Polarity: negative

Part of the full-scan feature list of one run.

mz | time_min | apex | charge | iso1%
480.063 | 4.52 | 1.4e3 | 1 | 26
478.064 | 4.52 | 1.2e3 | - | -
446.045 | 4.52 | 1.2e3 | - | -
447.053 | 4.52 | 9.3e2 | - | -
479.063 | 4.52 | 8.9e2 | - | -
543.060 | 4.52 | 7.7e1 | - | -
547.995 | 4.52 | 5.5e1 | - | -
575.980 | 4.52 | 1.6e2 | 1 | 28
509.056 | 4.52 | 1.5e2 | - | -
955.136 | 4.52 | 8.8e1 | 1 | 45
525.056 | 4.52 | 5.6e1 | - | -
448.070 | 4.53 | 1.6e3 | 1 | 23
464.075 | 4.53 | 5.3e2 | 1 | 16
739.215 | 4.55 | 8.8e1 | - | -
431.194 | 4.57 | 2.8e2 | 1 | 24
753.230 | 4.58 | 1.5e2 | 1 | 37
577.143 | 4.61 | 5.5e3 | - | -
578.159 | 4.61 | 2.1e3 | 1 | 27
677.083 | 4.61 | 2.7e2 | 1 | 32
1156.335 | 4.61 | 1.3e2 | - | -
675.118 | 4.61 | 8.7e1 | - | -
675.127 | 4.62 | 7.9e1 | - | -
640.152 | 4.62 | 7.8e1 | 1 | 39
645.150 | 4.62 | 5.1e1 | - | -
676.073 | 4.63 | 3.0e2 | - | -
267.074 | 4.65 | 7.5e1 | - | -
565.195 | 4.66 | 2.5e2 | 1 | 30
385.114 | 4.66 | 1.9e2 | - | -
618.107 | 4.66 | 4.5e1 | - | -
522.212 | 4.68 | 5.6e1 | - | -
607.163 | 4.69 | 8.1e1 | - | -
359.154 | 4.69 | 7.6e1 | - | -
717.275 | 4.69 | 7.1e1 | - | -
781.283 | 4.70 | 4.8e1 | - | -
235.098 | 4.76 | 5.5e1 | - | -
717.276 | 4.78 | 6.1e1 | 1 | 47
533.169 | 4.79 | 1.3e2 | 1 | 31
353.108 | 4.79 | 6.3e1 | - | -
341.122 | 4.79 | 7.2e2 | 1 | 20
594.095 | 4.79 | 2.5e2 | 1 | 33
486.047 | 4.79 | 4.9e1 | - | -
594.102 | 4.80 | 2.3e2 | 1 | 37
389.130 | 4.80 | 1.4e2 | 1 | 21
753.228 | 4.82 | 1.2e2 | - | -
193.053 | 4.87 | 5.8e1 | - | -
483.996 | 4.88 | 2.3e2 | - | -
505.137 | 4.89 | 7.7e1 | - | -
732.061 | 4.90 | 2.1e3 | 1 | 61
701.126 | 4.90 | 2.6e2 | - | -
225.064 | 4.90 | 1.9e2 | - | -
309.105 | 4.90 | 7.4e1 | - | -
371.061 | 4.90 | 5.4e1 | - | -
1057.169 | 4.90 | 4.9e1 | - | -
223.039 | 4.90 | 2.4e3 | - | -
339.072 | 4.90 | 1.5e3 | 1 | 19
679.149 | 4.90 | 9.4e2 | 1 | 28
164.042 | 4.90 | 9.2e2 | - | -
224.064 | 4.90 | 8.7e2 | - | -
703.112 | 4.90 | 5.3e2 | 1 | 32
208.036 | 4.90 | 5.1e2 | - | -
179.069 | 4.90 | 4.5e2 | 1 | 15
438.998 | 4.90 | 4.3e2 | - | -
115.003 | 4.90 | 3.7e2 | 1 | 6
223.416 | 4.90 | 3.5e2 | - | -
165.053 | 4.90 | 1.6e2 | - | -
1073.155 | 4.90 | 1.6e2 | - | -
223.513 | 4.90 | 1.6e2 | - | -
649.182 | 4.90 | 1.3e2 | 1 | 36
1071.147 | 4.90 | 1.3e2 | 1 | 72
717.100 | 4.90 | 1.2e2 | - | -
1070.135 | 4.90 | 1.1e2 | - | -
239.060 | 4.90 | 1.1e2 | - | -
338.070 | 4.90 | 1.1e2 | - | -
737.072 | 4.90 | 1.0e2 | - | -
1075.154 | 4.90 | 1.0e2 | 1 | 54
147.046 | 4.90 | 8.4e1 | - | -
178.066 | 4.90 | 8.2e1 | - | -
207.031 | 4.90 | 7.9e1 | - | -
807.311 | 4.90 | 7.1e1 | - | -
440.997 | 4.90 | 5.9e1 | - | -
677.132 | 4.91 | 3.4e3 | 1 | 34
517.139 | 4.91 | 2.9e2 | 1 | 24
222.055 | 4.91 | 2.5e2 | - | -
401.127 | 4.91 | 2.2e2 | 1 | 26
149.025 | 4.91 | 2.0e2 | - | -
561.128 | 4.91 | 1.5e2 | 1 | 43
445.114 | 4.91 | 1.4e2 | - | -
711.146 | 4.91 | 1.4e2 | - | -
728.070 | 4.91 | 1.1e2 | 1 | 59
665.135 | 4.91 | 1.0e2 | - | -
209.044 | 4.91 | 8.4e1 | - | -
166.064 | 4.91 | 8.3e1 | - | -
1041.183 | 4.91 | 7.4e1 | - | -
748.052 | 4.91 | 6.0e1 | - | -
238.049 | 4.91 | 4.5e1 | - | -
699.118 | 4.91 | 4.5e1 | - | -
427.102 | 4.92 | 6.4e2 | 1 | 24
730.055 | 4.92 | 4.7e2 | - | -
731.060 | 4.92 | 3.6e2 | - | -
445.120 | 4.92 | 1.4e2 | - | -
695.148 | 4.92 | 9.4e1 | 1 | 46
342.118 | 4.92 | 4.8e1 | - | -
456.003 | 4.94 | 1.1e2 | - | -
395.004 | 4.94 | 6.3e1 | - | -
484.996 | 4.94 | 5.4e1 | - | -
351.163 | 4.95 | 5.9e1 | - | -
467.170 | 4.95 | 4.8e1 | - | -
492.063 | 4.96 | 1.1e3 | 1 | 22
577.157 | 4.96 | 1.6e2 | 1 | 36
533.167 | 4.97 | 6.0e1 | - | -
164.044 | 4.98 | 6.7e2 | - | -
820.247 | 4.98 | 6.1e1 | 1 | 54
1126.069 | 4.98 | 5.2e1 | 1 | 51
133.013 | 4.99 | 9.2e2 | - | -
421.997 | 4.99 | 8.8e1 | - | -
178.063 | 4.99 | 7.1e1 | - | -
420.990 | 4.99 | 7.0e1 | - | -
163.042 | 4.99 | 6.5e1 | - | -
439.996 | 4.99 | 5.7e1 | - | -
819.232 | 5.00 | 1.4e2 | - | -
463.939 | 5.00 | 6.2e1 | - | -
494.081 | 5.02 | 2.5e2 | 1 | 26
753.227 | 5.04 | 4.6e1 | - | -
357.136 | 5.07 | 1.4e2 | 1 | 29
679.153 | 5.07 | 5.4e1 | - | -
389.125 | 5.10 | 5.2e1 | - | -
207.031 | 5.12 | 9.1e1 | 1 | 21
119.049 | 5.12 | 4.6e1 | - | -
416.107 | 5.12 | 8.6e1 | - | -
469.205 | 5.13 | 5.1e1 | - | -
730.043 | 5.14 | 4.5e1 | - | -
427.109 | 5.15 | 5.1e1 | - | -
514.111 | 5.15 | 4.9e1 | - | -
450.091 | 5.18 | 2.2e2 | 1 | 22
577.158 | 5.24 | 5.5e1 | - | -
501.166 | 5.27 | 5.5e1 | - | -
562.016 | 5.28 | 5.7e1 | - | -
462.072 | 5.29 | 4.0e3 | - | -
464.086 | 5.29 | 1.2e3 | - | -
463.093 | 5.29 | 1.2e3 | - | -
466.094 | 5.29 | 9.7e1 | - | -
678.134 | 5.29 | 4.7e1 | - | -
478.086 | 5.30 | 1.2e3 | 1 | 21
419.136 | 5.33 | 7.0e1 | - | -
821.325 | 5.34 | 8.2e1 | 1 | 49
837.324 | 5.35 | 7.2e1 | - | -
692.109 | 5.43 | 5.4e1 | - | -
591.166 | 5.44 | 2.9e3 | 1 | 33
736.096 | 5.44 | 1.9e2 | 1 | 33
223.064 | 5.44 | 8.4e1 | - | -
693.096 | 5.44 | 5.8e1 | - | -
691.093 | 5.45 | 1.4e2 | - | -
573.165 | 5.45 | 4.9e1 | - | -
508.096 | 5.55 | 2.5e2 | - | -
225.116 | 5.68 | 4.6e1 | - | -
508.094 | 5.72 | 8.1e1 | 1 | 21
775.317 | 5.72 | 6.5e1 | 1 | 48
508.105 | 5.72 | 6.6e1 | - | -
591.168 | 5.75 | 1.9e3 | 1 | 33
367.104 | 5.75 | 8.8e1 | - | -
736.096 | 5.76 | 1.7e2 | 1 | 39
691.101 | 5.76 | 9.5e1 | 1 | 35
223.064 | 5.77 | 8.2e1 | - | -
464.108 | 5.86 | 2.8e2 | - | -
137.010 | 5.94 | 4.7e1 | - | -
519.320 | 5.94 | 5.7e1 | 1 | 35
835.349 | 5.97 | 4.7e1 | 1 | 54
476.085 | 6.00 | 4.5e3 | - | -
477.103 | 6.00 | 1.7e3 | - | -
478.104 | 6.00 | 1.6e3 | - | -
479.115 | 6.00 | 2.9e2 | - | -
575.027 | 6.00 | 2.5e2 | 1 | 35
480.107 | 6.00 | 1.3e2 | 1 | 20
953.230 | 6.00 | 9.9e1 | 1 | 45
556.069 | 6.00 | 6.1e1 | - | -
492.100 | 6.00 | 1.4e3 | - | -
494.104 | 6.00 | 2.6e2 | - | -
493.108 | 6.03 | 3.1e2 | - | -
591.022 | 6.04 | 5.7e1 | - | -
353.108 | 6.05 | 4.9e1 | 1 | 27
495.110 | 6.05 | 5.2e1 | - | -
522.107 | 6.14 | 5.1e1 | - | -
591.172 | 6.19 | 3.4e2 | 1 | 33
519.318 | 6.29 | 8.5e1 | - | -
116.928 | 7.56 | 9.6e1 | - | -
562.101 | 8.02 | 5.3e1 | - | -
530.089 | 8.96 | 2.1e2 | - | -
137.009 | 9.12 | 4.5e1 | - | -
675.354 | 10.07 | 5.3e1 | - | -
265.150 | 11.42 | 5.9e1 | - | -
265.146 | 11.59 | 5.8e1 | - | -
115.921 | 11.62 | 6.7e1 | - | -
265.152 | 11.86 | 4.7e1 | - | -
311.171 | 12.77 | 5.6e1 | - | -
485.283 | 12.98 | 6.3e1 | - | -
485.289 | 13.05 | 6.3e1 | - | -
485.286 | 13.31 | 6.9e1 | 1 | 44
485.281 | 13.60 | 4.5e1 | - | -
115.920 | 13.78 | 1.3e2 | - | -
325.188 | 14.49 | 4.9e1 | - | -
